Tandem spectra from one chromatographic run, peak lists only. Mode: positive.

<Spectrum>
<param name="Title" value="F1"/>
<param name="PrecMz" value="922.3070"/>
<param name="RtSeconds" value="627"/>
<m_z>577.5140 612.8945 614.8950 615.8940 616.9028 617.9069 623.4996 633.8604 922.3000</m_z>
<i>1 1 1 2 2 2 1 1 100</i>
</Spectrum>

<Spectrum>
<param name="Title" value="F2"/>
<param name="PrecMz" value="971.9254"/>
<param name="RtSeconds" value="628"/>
<m_z>88.1135 89.1165 905.7499 968.7698</m_z>
<i>100 10 3 3</i>
</Spectrum>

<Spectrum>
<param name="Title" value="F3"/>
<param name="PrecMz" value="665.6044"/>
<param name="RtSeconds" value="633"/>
<m_z>147.1178 175.1507 367.3371 368.3441 369.3540 370.3569 496.2616 630.5277 648.4357 648.5322 648.5627 665.6001</m_z>
<i>4 7 5 5 76 100 4 19 10 2 4 80</i>
</Spectrum>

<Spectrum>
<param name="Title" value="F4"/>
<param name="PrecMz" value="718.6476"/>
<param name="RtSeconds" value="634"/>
<m_z>161.1387 184.0733 187.1492 217.1952 243.2090 244.2162 258.2330 285.2653 287.2724 297.2632 298.2553 369.3487 370.3533 371.3564 372.3627 395.3716 396.3690 397.3771 398.3874 399.3882 701.6169 718.6451</m_z>
<i>2 3 1 1 2 2 1 1 2 1 1 2 4 2 1 3 11 16 27 17 1 100</i>
</Spectrum>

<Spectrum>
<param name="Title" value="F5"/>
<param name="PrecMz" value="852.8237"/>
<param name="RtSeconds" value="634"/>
<m_z>550.4903 551.5002 552.5059 553.5089 577.5186 578.5214 579.5246 580.5387 581.5395 607.5585 835.7656</m_z>
<i>6 20 47 48 25 84 100 3 5 3 3</i>
</Spectrum>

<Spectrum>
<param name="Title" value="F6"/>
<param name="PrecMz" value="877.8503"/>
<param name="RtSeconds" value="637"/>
<m_z>239.2366 263.2365 265.2522 313.2741 575.5018 576.5048 577.5159 578.5190 579.5322 580.5353 603.5319 604.5355 605.5504 606.5508 842.7667 860.7773 874.9980</m_z>
<i>2 3 4 2 42 61 75 100 41 59 65 95 2 6 2 14 5</i>
</Spectrum>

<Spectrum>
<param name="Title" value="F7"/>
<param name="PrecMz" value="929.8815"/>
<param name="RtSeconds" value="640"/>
<m_z>577.5196 578.5217 599.5021 600.5065 601.5193 602.5226 603.5352 604.5378 605.5495 606.5537 627.5339 628.5388 629.5504 630.5530 631.5666 632.5687 634.5853 655.5668 656.5684 894.8005 912.8090 926.8636</m_z>
<i>7 12 12 22 40 67 17 33 12 21 19 39 54 100 48 88 8 8 20 11 74 5</i>
</Spectrum>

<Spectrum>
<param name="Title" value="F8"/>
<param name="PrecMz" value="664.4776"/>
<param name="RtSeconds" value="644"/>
<m_z>88.1173 102.1305 277.2283 285.2701 369.3456 369.3682 377.2430 495.2512 496.2529 496.2753 552.3069 552.3313 563.3871 563.4120 577.4243 608.3926 629.5208 629.5464 646.5853 647.4200 647.4343 647.5627</m_z>
<i>14 12 10 13 66 30 34 13 22 66 9 74 9 33 100 85 51 49 40 10 27 40</i>
</Spectrum>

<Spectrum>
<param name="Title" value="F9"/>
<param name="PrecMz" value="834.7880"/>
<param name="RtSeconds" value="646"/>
<m_z>184.0732 345.2131 370.3622 397.3802 533.4882 535.5067 537.5237 549.4745 561.5211 563.5385 565.5574 575.5071 577.5041 577.5260 579.5318 589.5583 774.5757 774.6149 817.7300 817.7613 817.8745 834.7867</m_z>
<i>40 5 4 2 5 16 96 6 89 9 3 23 3 7 3 5 21 5 5 15 3 100</i>
</Spectrum>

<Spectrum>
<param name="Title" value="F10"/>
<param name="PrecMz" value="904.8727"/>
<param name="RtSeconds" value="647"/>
<m_z>265.2527 339.2901 549.4866 575.5022 577.5162 579.5313 603.5316 605.5469 607.5598 631.5624 633.5813 887.8055 901.9431</m_z>
<i>5 2 2 7 58 3 68 100 18 56 4 17 4</i>
</Spectrum>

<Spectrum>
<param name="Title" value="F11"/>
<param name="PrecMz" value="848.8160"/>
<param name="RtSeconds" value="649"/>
<m_z>547.5134 549.4857 549.5158 551.5389 561.5238 563.5396 575.5054 575.5339 577.5170 577.5544 589.5595 603.5315 831.7782</m_z>
<i>4 7 16 100 5 3 29 58 8 3 3 4 10</i>
</Spectrum>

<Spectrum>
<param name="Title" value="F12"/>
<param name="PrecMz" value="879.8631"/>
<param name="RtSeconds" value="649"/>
<m_z>551.5009 552.5040 577.5173 578.5206 579.5323 580.5357 605.5489 606.5520 607.5655 608.5681 862.7934 877.0090</m_z>
<i>2 3 61 100 57 93 48 92 2 5 5 3</i>
</Spectrum>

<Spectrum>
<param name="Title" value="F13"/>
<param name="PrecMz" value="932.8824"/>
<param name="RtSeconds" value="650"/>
<m_z>575.4964 576.5059 577.5098 601.5184 602.5216 603.5303 604.5370 605.5407 606.5518 607.5540 629.5508 630.5515 631.5585 632.5685 633.5745 634.5840 635.5880 657.5789 658.5823 659.5882 897.8163 915.8262</m_z>
<i>9 18 17 7 26 56 58 60 7 8 12 34 66 63 100 58 71 4 16 23 4 34</i>
</Spectrum>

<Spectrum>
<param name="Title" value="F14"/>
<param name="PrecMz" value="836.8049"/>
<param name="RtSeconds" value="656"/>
<m_z>184.0733 535.5060 537.5229 549.4918 551.4986 563.5364 565.5498 577.5212 579.5385 591.5730 819.7796 836.8028</m_z>
<i>4 10 58 6 5 100 19 14 5 7 17 76</i>
</Spectrum>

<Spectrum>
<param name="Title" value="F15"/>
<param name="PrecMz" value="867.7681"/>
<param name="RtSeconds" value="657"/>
<m_z>579.5327 580.5364</m_z>
<i>50 100</i>
</Spectrum>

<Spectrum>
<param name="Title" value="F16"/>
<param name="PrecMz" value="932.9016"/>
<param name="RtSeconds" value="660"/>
<m_z>549.4878 575.5029 577.5180 603.5339 605.5486 607.5634 631.5646 633.5795 635.5968 659.5960 661.6115 687.6281 915.8357 929.8781</m_z>
<i>14 15 51 40 73 2 71 100 24 60 13 5 13 4</i>
</Spectrum>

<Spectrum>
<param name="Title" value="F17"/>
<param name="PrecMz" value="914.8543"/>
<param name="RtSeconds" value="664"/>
<m_z>88.1132 565.5535 591.5676 593.5828 599.5012 601.5120 613.5534 615.5627 617.5838 619.6050 627.5269 629.5429 641.5811 647.6263 897.8218</m_z>
<i>4 28 7 47 25 7 11 20 100 37 8 4 30 3 68</i>
</Spectrum>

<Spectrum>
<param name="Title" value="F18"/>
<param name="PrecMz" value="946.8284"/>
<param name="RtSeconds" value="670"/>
<m_z>263.2370 561.4866 575.5030 577.5200 589.5178 603.5344 645.5808 647.5966 649.6127 659.5941 661.6120 673.6133 675.6284 687.6253 929.8553 943.8464</m_z>
<i>3 5 77 4 5 29 24 26 100 4 2 71 6 5 5 2</i>
</Spectrum>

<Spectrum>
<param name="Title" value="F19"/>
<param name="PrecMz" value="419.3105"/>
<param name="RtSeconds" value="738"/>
<m_z>57.0717 71.0887 85.1039 88.1132 89.1168 121.0254 127.1486 149.0232 167.0289 254.9836 275.1633 293.1815 298.9621 314.9625 340.9337 358.9495 358.9951 359.0230 384.3216 401.2342 401.2577 419.3155</m_z>
<i>5 11 11 17 8 4 14 83 6 5 12 9 5 5 4 14 5 4 12 4 3 100</i>
</Spectrum>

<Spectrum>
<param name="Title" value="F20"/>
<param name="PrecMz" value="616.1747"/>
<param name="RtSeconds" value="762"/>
<m_z>102.1286 498.1503 538.1610 555.9122 556.1745 557.1617 616.1747</m_z>
<i>1 1 1 1 1 11 100</i>
</Spectrum>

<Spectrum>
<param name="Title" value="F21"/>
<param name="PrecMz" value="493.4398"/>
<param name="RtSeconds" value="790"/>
<m_z>60.0833 102.1284 103.1318 476.3017</m_z>
<i>2 100 27 2</i>
</Spectrum>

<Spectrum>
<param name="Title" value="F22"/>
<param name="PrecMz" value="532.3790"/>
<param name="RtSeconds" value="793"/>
<m_z>55.0207 115.0207 143.0156 161.0271 329.2145 403.2324 515.3571 515.4121 532.3832</m_z>
<i>2 4 25 2 32 3 8 100 36</i>
</Spectrum>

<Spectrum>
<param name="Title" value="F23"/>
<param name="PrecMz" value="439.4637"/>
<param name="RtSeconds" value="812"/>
<m_z>88.1132 89.1161 102.1282 269.1568 338.1968 352.1955 352.2277 352.3571 357.1516 379.1890 404.3167 439.4605</m_z>
<i>100 3 12 3 6 6 3 14 6 4 3 72</i>
</Spectrum>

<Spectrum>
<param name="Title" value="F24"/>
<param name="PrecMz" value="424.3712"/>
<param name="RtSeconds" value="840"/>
<m_z>88.1127 89.0609 102.1291 133.0852 149.0242 177.1140 239.1487 262.9831 295.1101 323.2162 337.2238 339.1543 364.0269 366.1091 407.3376</m_z>
<i>16 12 7 16 3 5 100 3 2 3 6 17 3 6 41</i>
</Spectrum>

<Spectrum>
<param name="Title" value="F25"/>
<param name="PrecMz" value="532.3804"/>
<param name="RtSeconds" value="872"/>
<m_z>55.0206 115.0213 143.0156 161.0255 277.2165 329.2134 347.2253 403.2318 515.3568 515.4113 532.3839</m_z>
<i>2 3 27 3 2 35 2 3 9 100 38</i>
</Spectrum>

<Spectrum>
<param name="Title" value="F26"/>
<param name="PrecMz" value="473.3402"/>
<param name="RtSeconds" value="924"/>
<m_z>59.0626 88.1127 301.1411 413.2658 414.2704 473.3439</m_z>
<i>4 3 3 92 2 100</i>
</Spectrum>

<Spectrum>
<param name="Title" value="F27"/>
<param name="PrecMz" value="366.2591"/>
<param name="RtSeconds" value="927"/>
<m_z>88.1129 201.0458 223.1072 279.0926 324.1937 366.2609</m_z>
<i>62 10 2 100 2 13</i>
</Spectrum>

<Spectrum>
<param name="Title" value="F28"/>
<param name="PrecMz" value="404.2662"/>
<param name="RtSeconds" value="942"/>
<m_z>59.0634 88.1135 100.1148 102.1287 107.9654 240.0005 281.0513 297.0856 299.9097 299.9284 299.9871 321.1184 321.2222 343.9001 343.9244 343.9674 359.9813 369.2178 369.2813 387.2561 387.3225 404.2682</m_z>
<i>3 38 2 14 2 4 5 3 5 2 2 3 2 2 2 11 4 5 14 5 8 100</i>
</Spectrum>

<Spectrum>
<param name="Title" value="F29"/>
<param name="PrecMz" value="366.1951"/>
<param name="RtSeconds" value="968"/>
<m_z>88.1131 201.0452 203.0504 204.0545 279.0927 366.1979</m_z>
<i>56 11 2 2 100 33</i>
</Spectrum>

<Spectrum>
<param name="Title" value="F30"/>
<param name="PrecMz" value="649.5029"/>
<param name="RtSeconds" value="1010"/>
<m_z>88.1133 562.3999</m_z>
<i>14 100</i>
</Spectrum>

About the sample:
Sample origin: Rattus norvegicus
Sample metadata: strain: high responder to training (HRT); material: plasma; time: 106 week of age; method: RP LC-QTOF; sex: Female; treatment: 8 weeks exercise training
Dataset: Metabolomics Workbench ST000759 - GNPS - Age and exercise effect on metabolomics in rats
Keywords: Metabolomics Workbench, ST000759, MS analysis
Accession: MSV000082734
